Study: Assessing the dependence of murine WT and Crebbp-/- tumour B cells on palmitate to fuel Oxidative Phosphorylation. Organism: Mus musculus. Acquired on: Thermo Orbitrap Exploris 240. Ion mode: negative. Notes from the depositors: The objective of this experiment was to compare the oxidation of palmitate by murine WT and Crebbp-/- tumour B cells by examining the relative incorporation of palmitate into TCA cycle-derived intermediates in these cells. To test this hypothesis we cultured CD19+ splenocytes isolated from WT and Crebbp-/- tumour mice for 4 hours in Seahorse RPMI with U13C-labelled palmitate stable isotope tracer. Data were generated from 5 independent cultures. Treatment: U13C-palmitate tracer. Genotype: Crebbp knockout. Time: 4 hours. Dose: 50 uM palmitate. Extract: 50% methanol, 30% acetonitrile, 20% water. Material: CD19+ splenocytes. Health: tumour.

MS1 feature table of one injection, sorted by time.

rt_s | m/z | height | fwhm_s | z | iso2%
558 | 514.827 | 1.4e5 | 17 | - | -
558 | 611.799 | 1.4e5 | 16 | - | -
558 | 805.772 | 7.2e4 | 11 | - | -
558 | 750.733 | 6.5e4 | 23 | - | -
558 | 767.774 | 5.4e4 | 23 | - | -
558 | 526.834 | 4.4e4 | 16 | - | -
558 | 99.028 | 4.2e4 | 28 | - | -
559 | 608.836 | 4.2e5 | 25 | - | -
559 | 601.988 | 3.8e5 | 34 | - | -
559 | 137.028 | 3.4e5 | 5 | - | -
559 | 259.022 | 2.2e5 | 17 | - | -
559 | 797.942 | 6.9e4 | 25 | - | -
559 | 78.961 | 5.5e4 | 11 | - | -
559 | 235.170 | 4.1e4 | 147 | - | -
560 | 510.859 | 7.0e5 | 30 | - | -
560 | 73.030 | 5.0e5 | 7 | - | -
560 | 706.813 | 2.7e5 | 21 | - | -
560 | 669.798 | 6.6e4 | 11 | - | -
561 | 779.747 | 6.7e4 | 15 | - | -
561 | 836.961 | 5.3e4 | 7 | - | -
561 | 641.007 | 4.2e4 | 7 | - | -
562 | 115.004 | 7.1e5 | 7 | - | -
562 | 137.028 | 4.1e5 | 6 | - | -
562 | 117.010 | 1.9e5 | 7 | - | -
562 | 230.991 | 1.5e5 | 10 | 1 | -
562 | 116.007 | 1.5e5 | 7 | - | -
562 | 526.823 | 1.4e5 | 35 | - | -
562 | 118.014 | 1.1e5 | 7 | - | -
562 | 738.984 | 9.7e4 | 7 | - | -
562 | 238.977 | 6.2e4 | 6 | - | -
562 | 543.030 | 5.7e4 | 6 | - | -
562 | 826.772 | 5.2e4 | 17 | - | -
562 | 726.769 | 4.9e4 | 8 | - | -
562 | 97.041 | 4.8e4 | 173 | - | -
562 | 72.017 | 4.6e4 | 6 | - | -
562 | 344.977 | 4.0e4 | 153 | - | -
562 | 357.947 | 3.8e4 | 26 | - | -
563 | 445.053 | 7.1e5 | 7 | 1 | 7
563 | 135.093 | 5.6e5 | 207 | - | -
563 | 730.759 | 1.3e5 | 18 | - | -
563 | 699.965 | 1.0e5 | 23 | - | -
563 | 330.879 | 6.9e4 | 34 | - | -
563 | 232.998 | 5.6e4 | 9 | - | -
563 | 176.941 | 4.9e4 | 26 | - | -
564 | 504.011 | 4.3e5 | 40 | 1 | -
564 | 680.788 | 5.0e4 | 9 | - | -
564 | 220.179 | 5.0e4 | 287 | - | -
565 | 178.884 | 6.0e5 | 4 | - | -
565 | 73.030 | 4.7e5 | 5 | - | -
565 | 629.135 | 1.9e5 | 8 | 1 | -
565 | 198.893 | 1.8e5 | 4 | - | -
565 | 116.929 | 1.7e5 | 6 | - | -
565 | 354.838 | 1.3e5 | 3 | - | -
565 | 294.872 | 1.1e5 | 4 | - | -
565 | 828.735 | 9.4e4 | 14 | - | -
565 | 631.142 | 8.1e4 | 7 | - | -
565 | 727.112 | 6.5e4 | 9 | 1 | 39
565 | 842.737 | 3.7e4 | 19 | - | -
565 | 729.776 | 3.6e4 | 11 | - | -
565 | 728.796 | 9.9e4 | 22 | - | -
565 | 718.786 | 5.1e4 | 18 | - | -
565 | 512.863 | 4.7e4 | 27 | - | -
565 | 292.934 | 4.7e4 | 15 | - | -
566 | 182.964 | 3.5e5 | 353 | - | -
566 | 168.991 | 1.1e5 | 7 | - | -
566 | 266.968 | 5.2e4 | 7 | - | -
567 | 632.782 | 2.4e5 | 24 | - | -
567 | 630.818 | 1.6e5 | 26 | - | -
567 | 518.820 | 4.9e4 | 38 | - | -
567 | 612.803 | 4.9e4 | 6 | - | -
567 | 628.792 | 4.7e4 | 17 | - | -
567 | 744.760 | 4.6e4 | 21 | - | -
567 | 654.763 | 4.4e4 | 21 | - | -
568 | 356.999 | 1.5e5 | 8 | - | -
568 | 428.856 | 1.0e5 | 28 | - | -
568 | 458.853 | 8.4e4 | 29 | - | -
568 | 681.770 | 5.4e4 | 18 | - | -
568 | 620.808 | 4.1e4 | 15 | - | -
569 | 207.015 | 7.0e5 | 10 | 1 | -
569 | 73.030 | 4.9e5 | 7 | - | -
569 | 432.856 | 2.6e5 | 32 | - | -
569 | 304.992 | 9.6e4 | 10 | - | -
569 | 314.893 | 6.5e4 | 25 | - | -
569 | 312.977 | 4.8e4 | 7 | - | -
569 | 480.982 | 4.7e4 | 12 | - | -
569 | 554.779 | 4.6e4 | 27 | - | -
569 | 426.914 | 4.5e4 | 11 | - | -
569 | 189.052 | 4.1e4 | 6 | - | -
570 | 535.037 | 1.1e5 | 7 | - | -
570 | 414.886 | 5.2e4 | 32 | - | -
570 | 328.937 | 4.9e4 | 13 | - | -
570 | 666.757 | 4.8e4 | 29 | - | -
570 | 296.895 | 4.2e4 | 46 | - | -
571 | 534.805 | 2.9e5 | 30 | - | -
571 | 532.841 | 2.2e5 | 26 | - | -
571 | 721.948 | 1.0e5 | 23 | - | -
571 | 572.790 | 9.4e4 | 20 | - | -
571 | 646.782 | 4.9e4 | 22 | - | -
572 | 406.034 | 2.7e5 | 62 | 1 | -
572 | 819.925 | 8.4e4 | 22 | - | -
572 | 387.010 | 5.1e4 | 11 | - | -
572 | 752.741 | 5.0e4 | 17 | - | -
573 | 428.847 | 1.3e5 | 33 | - | -
573 | 236.984 | 8.4e4 | 39 | - | -
573 | 152.986 | 6.1e4 | 7 | - | -
573 | 304.982 | 4.8e4 | 12 | - | -
574 | 198.918 | 2.6e5 | 62 | - | -
574 | 454.838 | 1.8e5 | 36 | - | -
574 | 282.020 | 1.2e5 | 8 | 2 | -
574 | 474.813 | 1.2e5 | 29 | - | -
574 | 289.033 | 7.7e4 | 13 | - | -
574 | 423.161 | 6.9e4 | 41 | - | -
574 | 643.944 | 4.7e4 | 22 | - | -
574 | 598.786 | 3.8e4 | 20 | - | -
575 | 74.025 | 1.6e5 | 7 | - | -
575 | 436.828 | 7.9e4 | 32 | - | -
575 | 378.886 | 5.7e4 | 27 | - | -
576 | 663.025 | 1.7e5 | 8 | 1 | 24
576 | 623.970 | 1.3e5 | 35 | - | -
576 | 685.007 | 8.9e4 | 8 | 1 | -
576 | 782.984 | 8.8e4 | 8 | 1 | -
576 | 761.002 | 6.9e4 | 8 | - | -
577 | 232.902 | 5.0e4 | 52 | - | -
577 | 532.829 | 4.0e4 | 25 | - | -
578 | 116.929 | 2.5e5 | 5 | - | -
578 | 330.870 | 1.2e5 | 43 | - | -
578 | 574.797 | 5.2e4 | 33 | - | -
578 | 281.979 | 4.6e4 | 7 | - | -
578 | 387.551 | 3.9e4 | 17 | - | -
578 | 289.115 | 5.5e4 | 7 | - | -
578 | 548.805 | 5.3e4 | 30 | - | -
579 | 216.928 | 6.2e5 | 66 | - | -
579 | 356.861 | 1.3e5 | 52 | - | -
579 | 232.893 | 9.0e4 | 83 | - | -
579 | 309.061 | 5.8e4 | 121 | - | -
580 | 434.864 | 1.8e5 | 37 | - | -
580 | 74.025 | 1.7e5 | 9 | - | -
580 | 525.993 | 1.2e5 | 52 | - | -
580 | 184.002 | 8.7e4 | 7 | - | -
580 | 409.145 | 7.5e4 | 30 | - | -
580 | 426.013 | 5.6e4 | 10 | - | -
580 | 744.084 | 4.6e4 | 8 | - | -
580 | 568.780 | 3.9e4 | 21 | - | -
580 | 214.883 | 3.7e4 | 62 | - | -
581 | 310.053 | 4.3e4 | 68 | - | -
581 | 412.857 | 3.6e4 | 21 | - | -
582 | 450.829 | 5.2e4 | 51 | - | -
582 | 558.004 | 3.7e4 | 7 | - | -
583 | 308.057 | 7.1e5 | 155 | - | -
583 | 236.903 | 5.2e5 | 37 | - | -
583 | 500.972 | 3.8e5 | 12 | 1 | 18
583 | 352.890 | 1.7e5 | 36 | - | -
583 | 255.913 | 1.1e5 | 41 | - | -
583 | 136.991 | 9.2e4 | 78 | - | -
583 | 598.949 | 6.1e4 | 10 | - | -
583 | 175.036 | 4.5e4 | 7 | - | -
583 | 554.823 | 4.2e4 | 34 | - | -
583 | 743.929 | 4.1e4 | 32 | - | -
583 | 522.954 | 4.0e4 | 13 | - | -
583 | 280.910 | 3.9e4 | 56 | - | -
584 | 362.051 | 4.5e5 | 10 | 1 | -
584 | 406.005 | 1.1e5 | 14 | - | -
584 | 460.028 | 1.1e5 | 9 | - | -
584 | 620.931 | 4.1e4 | 10 | - | -
584 | 437.177 | 4.0e4 | 31 | - | -
585 | 194.901 | 5.2e5 | 4 | - | -
585 | 354.838 | 3.8e5 | 4 | - | -
585 | 195.906 | 3.4e5 | 4 | - | -
585 | 198.893 | 3.1e5 | 4 | - | -
585 | 275.872 | 2.4e5 | 3 | - | -
585 | 352.850 | 2.4e5 | 4 | - | -
585 | 172.958 | 2.0e5 | 4 | - | -
585 | 350.860 | 1.8e5 | 6 | - | -
585 | 273.883 | 1.5e5 | 6 | - | -
585 | 192.911 | 1.4e5 | 6 | - | -
585 | 185.902 | 1.3e5 | 6 | - | -
585 | 232.925 | 1.1e5 | 8 | - | -
585 | 306.940 | 1.1e5 | 6 | - | -
585 | 165.058 | 1.1e5 | 29 | - | -
585 | 179.884 | 8.8e4 | 10 | - | -
585 | 425.080 | 4.6e4 | 9 | - | -
587 | 405.001 | 3.0e5 | 12 | - | -
587 | 394.846 | 2.6e5 | 35 | - | -
587 | 393.011 | 6.9e4 | 9 | - | -
587 | 626.936 | 3.9e4 | 31 | - | -
588 | 739.889 | 8.2e4 | 17 | - | -
588 | 723.909 | 7.8e4 | 21 | - | -
588 | 821.901 | 6.5e4 | 15 | - | -
589 | 603.966 | 6.6e5 | 17 | - | -
589 | 527.958 | 4.7e5 | 27 | 1 | 15
589 | 701.942 | 1.8e5 | 15 | - | -
589 | 527.970 | 1.7e5 | 32 | - | -
589 | 641.912 | 1.1e5 | 21 | 1 | -
589 | 645.922 | 7.9e4 | 20 | - | -
589 | 815.054 | 5.9e4 | 20 | - | -
589 | 745.891 | 4.9e4 | 44 | - | -
589 | 542.928 | 4.7e4 | 15 | - | -
589 | 717.076 | 4.6e4 | 15 | - | -
590 | 625.947 | 3.3e5 | 19 | 1 | -
590 | 263.475 | 1.9e5 | 22 | 2 | -
